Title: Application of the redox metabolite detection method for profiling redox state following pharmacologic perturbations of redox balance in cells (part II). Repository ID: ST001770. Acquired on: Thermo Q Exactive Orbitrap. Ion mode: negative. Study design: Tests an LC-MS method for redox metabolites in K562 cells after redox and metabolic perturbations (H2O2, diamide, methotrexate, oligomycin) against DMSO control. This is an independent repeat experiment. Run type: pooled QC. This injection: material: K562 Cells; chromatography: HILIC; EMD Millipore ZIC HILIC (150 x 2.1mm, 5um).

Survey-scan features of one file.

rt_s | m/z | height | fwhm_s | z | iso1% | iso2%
433 | 228.000 | 6.9e4 | 18 | - | - | -
434 | 347.026 | 1.0e6 | 69 | 1 | 17 | -
434 | 239.140 | 1.1e5 | 96 | - | - | -
435 | 111.009 | 9.9e5 | 50 | - | - | -
435 | 91.022 | 9.2e5 | 17 | - | - | -
435 | 120.070 | 4.0e5 | 13 | - | - | -
435 | 235.122 | 2.3e5 | 111 | 1 | 18 | -
435 | 208.986 | 1.9e5 | 13 | - | - | -
435 | 115.053 | 1.1e5 | 15 | - | - | -
435 | 177.041 | 8.4e4 | 11 | - | - | -
435 | 242.176 | 5.7e4 | 48 | - | - | -
437 | 187.109 | 1.4e5 | 15 | - | - | -
437 | 411.142 | 8.8e4 | 15 | - | - | -
437 | 398.048 | 7.4e4 | 8 | - | - | -
437 | 114.051 | 7.2e4 | 15 | - | - | -
439 | 429.152 | 2.0e5 | 47 | 1 | 21 | -
439 | 265.057 | 1.1e5 | 15 | - | - | -
439 | 74.991 | 9.7e4 | 106 | - | - | -
439 | 179.002 | 7.0e4 | 15 | - | - | -
439 | 213.186 | 6.6e4 | 30 | - | - | -
439 | 366.040 | 6.0e4 | 18 | - | - | -
440 | 376.066 | 2.7e5 | 19 | - | - | -
441 | 573.117 | 4.1e5 | 17 | 1 | 33 | 20
441 | 246.062 | 3.8e5 | 15 | 1 | 10 | -
441 | 286.054 | 3.2e5 | 16 | 2 | 22 | -
441 | 275.041 | 2.9e5 | 15 | 1 | 21 | -
441 | 242.041 | 2.1e5 | 22 | 1 | 11 | 13
441 | 300.026 | 1.2e5 | 16 | - | - | -
441 | 95.980 | 9.7e4 | 111 | - | - | -
441 | 350.089 | 9.1e4 | 12 | - | - | -
441 | 427.087 | 8.8e4 | 16 | 1 | 9 | -
441 | 238.128 | 8.0e4 | 74 | - | - | -
441 | 338.026 | 7.7e4 | 13 | - | - | -
441 | 218.023 | 6.6e4 | 17 | - | - | -
441 | 303.036 | 6.2e4 | 19 | - | - | -
441 | 356.037 | 6.0e4 | 20 | - | - | -
441 | 185.119 | 5.9e4 | 28 | - | - | -
441 | 620.006 | 5.8e4 | 17 | - | - | -
442 | 373.098 | 1.2e5 | 13 | 1 | 20 | -
443 | 405.105 | 5.3e5 | 15 | 1 | 19 | 1
